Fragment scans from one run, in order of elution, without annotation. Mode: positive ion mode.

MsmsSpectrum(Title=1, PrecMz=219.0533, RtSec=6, m_z=[203.1301, 177.0345, 176.9966, 159.0237, 158.9870, 116.9810, 113.0542, 98.9698, 71.9491, 56.9633], I=[0.062, 0.039, 0.065, 0.224, 0.359, 0.083, 0.034, 1.000, 0.032, 0.066])

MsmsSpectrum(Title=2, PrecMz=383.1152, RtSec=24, m_z=[300.9465, 284.9726, 218.9431, 202.9685, 136.9400, 120.9660], I=[0.897, 0.528, 0.690, 0.334, 1.000, 0.104])

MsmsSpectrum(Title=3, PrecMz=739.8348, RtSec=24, m_z=[739.8380, 649.7407, 641.8522, 630.8059, 559.8133, 459.8860, 316.9245, 300.9507, 295.8806, 292.8750, 270.8394, 136.9388, 114.9002, 112.8965], I=[1.000, 0.562, 0.419, 0.554, 0.522, 0.473, 0.393, 0.765, 0.475, 0.818, 0.756, 0.796, 0.394, 0.723])

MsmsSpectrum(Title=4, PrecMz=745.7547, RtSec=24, m_z=[581.8972, 570.8355, 564.9282, 498.9059, 482.9243, 318.9168, 302.9478, 300.9444, 294.8716, 292.8716, 284.9716, 138.9333, 136.9406, 112.8933], I=[0.752, 0.447, 0.407, 0.418, 0.514, 0.779, 0.407, 0.946, 0.696, 1.000, 0.790, 0.496, 0.602, 0.414])

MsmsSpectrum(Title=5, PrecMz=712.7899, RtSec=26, m_z=[614.8320, 548.9713, 548.7773, 532.8093, 516.8679, 514.8727, 480.9239, 318.9151, 300.9390, 294.8689, 292.8728, 284.9729, 270.8319, 236.9128], I=[1.000, 0.270, 0.315, 0.437, 0.699, 0.610, 0.253, 0.203, 0.233, 0.247, 0.467, 0.308, 0.221, 0.304])

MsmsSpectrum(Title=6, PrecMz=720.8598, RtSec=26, m_z=[720.8599, 622.8771, 556.8547, 540.8932, 540.8708, 458.8737, 442.9012, 398.9330, 376.8752, 316.9238, 294.8733, 292.8728, 218.9417, 136.9380], I=[1.000, 0.217, 0.413, 0.333, 0.177, 0.394, 0.134, 0.228, 0.123, 0.181, 0.615, 0.152, 0.141, 0.146])

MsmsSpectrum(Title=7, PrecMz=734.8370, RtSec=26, m_z=[734.8358, 636.8504, 570.8262, 554.8564, 538.8757, 472.8585, 456.8781, 332.8916, 300.9455, 292.8737, 276.9068, 234.9188, 218.9455, 136.9391], I=[1.000, 0.135, 0.299, 0.529, 0.210, 0.215, 0.333, 0.167, 0.197, 0.449, 0.131, 0.105, 0.096, 0.104])

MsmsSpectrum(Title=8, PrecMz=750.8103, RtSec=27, m_z=[750.8148, 652.8343, 578.9022, 570.8316, 554.8561, 496.9025, 472.8527, 316.9195, 308.8492, 300.9467, 292.8759, 276.8997, 234.9157, 136.9405], I=[0.960, 0.487, 0.182, 0.761, 0.633, 0.160, 0.698, 0.241, 0.226, 0.138, 1.000, 0.186, 0.220, 0.204])

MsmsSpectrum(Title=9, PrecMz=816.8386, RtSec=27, m_z=[816.8381, 718.8618, 636.8638, 620.8925, 554.8676, 538.8851, 480.9250, 472.8492, 440.9129, 374.8746, 316.9146, 300.9427, 292.8743, 234.9189], I=[1.000, 0.342, 0.248, 0.170, 0.112, 0.262, 0.158, 0.121, 0.139, 0.143, 0.167, 0.141, 0.314, 0.113])

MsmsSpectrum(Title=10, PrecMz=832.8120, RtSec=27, m_z=[832.8128, 750.7793, 734.8361, 652.8301, 578.9001, 570.8251, 554.8553, 472.8547, 456.8795, 316.9193, 308.8513, 300.9407, 292.8749, 218.9403], I=[1.000, 0.207, 0.528, 0.606, 0.182, 0.196, 0.867, 0.415, 0.351, 0.317, 0.184, 0.303, 0.714, 0.188])

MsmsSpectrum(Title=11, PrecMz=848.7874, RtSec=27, m_z=[848.7980, 799.4678, 750.8256, 668.8088, 652.8274, 594.8788, 570.8309, 554.8493, 488.8243, 472.8552, 456.8717, 316.9203, 292.8781, 234.9151], I=[1.000, 0.241, 0.359, 0.873, 0.894, 0.351, 0.612, 0.390, 0.443, 0.628, 0.462, 0.619, 0.768, 0.241])

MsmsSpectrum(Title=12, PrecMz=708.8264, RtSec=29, m_z=[708.8174, 610.8450, 528.8463, 512.8715, 332.8896, 316.9175, 234.9268, 234.9174, 218.9344, 136.9382], I=[0.736, 0.875, 0.055, 1.000, 0.154, 0.450, 0.037, 0.295, 0.071, 0.225])

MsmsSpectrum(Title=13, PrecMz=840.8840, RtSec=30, m_z=[840.8732, 742.9069, 660.9025, 644.9393, 578.9084, 562.9202, 496.8933, 480.9239, 454.1793, 453.1682, 426.1445, 425.1362, 316.9216, 300.9536], I=[1.000, 0.414, 0.284, 0.263, 0.199, 0.573, 0.215, 0.408, 0.321, 0.826, 0.342, 0.404, 0.332, 0.215])

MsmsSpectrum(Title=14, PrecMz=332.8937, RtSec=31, m_z=[332.8939, 272.9448, 234.9163, 136.9398], I=[0.238, 0.066, 0.988, 1.000])

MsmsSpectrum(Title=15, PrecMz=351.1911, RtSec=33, m_z=[351.1932, 334.2141, 333.1661, 291.1588, 269.1248, 269.0026, 268.8356, 253.1766, 253.1205, 186.9940, 104.9951], I=[1.000, 0.037, 0.049, 0.046, 0.055, 0.215, 0.011, 0.021, 0.068, 0.095, 0.064])

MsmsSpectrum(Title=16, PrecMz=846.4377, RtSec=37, m_z=[846.4419, 432.2377, 415.2107, 281.1382, 119.0858], I=[0.158, 0.406, 1.000, 0.064, 0.105])

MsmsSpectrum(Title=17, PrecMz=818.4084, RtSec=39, m_z=[818.4152, 432.2386, 415.2113, 404.2099, 387.1813, 281.1387, 119.0860], I=[0.175, 0.482, 1.000, 0.107, 0.185, 0.057, 0.083])

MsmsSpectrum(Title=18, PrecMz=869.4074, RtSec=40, m_z=[455.1696, 454.1723, 453.1676], I=[1.000, 0.594, 0.397])

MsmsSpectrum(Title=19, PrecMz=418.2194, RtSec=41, m_z=[418.2193, 401.1859, 283.1576, 283.1392, 267.1216, 147.0695, 137.0869, 136.0850, 135.0791, 133.0636, 131.0600, 121.0909, 120.0886, 119.0861], I=[1.000, 0.037, 0.031, 0.021, 0.041, 0.023, 0.022, 0.065, 0.036, 0.047, 0.021, 0.180, 0.533, 0.578])

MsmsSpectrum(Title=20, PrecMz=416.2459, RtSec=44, m_z=[136.0835, 135.0801, 120.0887, 119.0856], I=[0.045, 0.073, 0.561, 1.000])

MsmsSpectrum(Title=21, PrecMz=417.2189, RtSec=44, m_z=[417.2167, 283.1426, 136.0832, 135.0801, 121.0924, 120.0885, 119.0854], I=[1.000, 0.022, 0.049, 0.059, 0.122, 0.459, 0.729])

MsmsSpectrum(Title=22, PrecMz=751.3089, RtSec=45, m_z=[751.3099, 437.1918, 337.1046], I=[0.110, 1.000, 0.108])

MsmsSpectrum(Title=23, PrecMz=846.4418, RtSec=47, m_z=[846.4420, 432.2379, 415.2112, 281.1388, 119.0860], I=[0.105, 0.325, 1.000, 0.061, 0.091])

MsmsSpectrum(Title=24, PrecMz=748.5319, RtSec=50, m_z=[748.5377, 454.1725, 453.1694, 437.1930, 434.2399, 417.2193, 416.2126, 415.2073, 334.3202, 334.2915, 334.2409, 334.1506, 333.2914, 119.0857], I=[1.000, 0.121, 0.112, 0.351, 0.054, 0.092, 0.078, 0.073, 0.020, 0.079, 0.022, 0.022, 0.022, 0.021])

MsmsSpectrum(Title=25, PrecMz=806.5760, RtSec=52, m_z=[806.5798, 789.5401, 453.1628, 438.1974, 437.1929, 392.1683, 391.1621], I=[1.000, 0.013, 0.017, 0.428, 0.322, 0.016, 0.021])

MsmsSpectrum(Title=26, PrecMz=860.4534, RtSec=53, m_z=[860.4551, 474.2750, 453.1581, 446.2542, 432.2387, 429.2269, 415.2104, 281.1384, 133.1032, 119.0859], I=[0.092, 0.031, 0.038, 0.604, 0.035, 1.000, 0.166, 0.031, 0.046, 0.083])

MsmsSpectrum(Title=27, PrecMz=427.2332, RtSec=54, m_z=[427.2346, 410.3240, 410.2825, 232.9873, 59.0625], I=[1.000, 0.033, 0.024, 0.026, 0.413])

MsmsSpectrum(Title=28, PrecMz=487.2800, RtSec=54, m_z=[487.2798, 470.3906, 470.2221, 469.3214, 452.3723, 451.2189, 416.3612, 391.1562, 195.0411, 173.0832, 119.0854, 59.0904, 59.0629], I=[1.000, 0.015, 0.042, 0.010, 0.015, 0.024, 0.009, 0.009, 0.016, 0.012, 0.012, 0.007, 0.165])

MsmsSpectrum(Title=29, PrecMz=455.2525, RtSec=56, m_z=[455.2524, 453.7271, 420.3203, 59.0624], I=[1.000, 0.019, 0.010, 0.308])

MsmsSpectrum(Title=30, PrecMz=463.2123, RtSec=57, m_z=[463.2109, 454.8292, 446.1343, 446.1045, 428.2364, 422.1740, 418.2216, 381.1092, 365.1326, 343.1230, 284.1477, 136.0827, 119.0835, 59.0626], I=[1.000, 0.044, 0.025, 0.025, 0.039, 0.037, 0.070, 0.256, 0.092, 0.017, 0.024, 0.016, 0.023, 0.215])

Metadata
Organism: Homo sapiens
Treatment: before aromatase inhibitor therapy
Method: positive mode
Clinical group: stopped therapy within 6 months due to arthralgia
Time: baseline
Material: serum
Project: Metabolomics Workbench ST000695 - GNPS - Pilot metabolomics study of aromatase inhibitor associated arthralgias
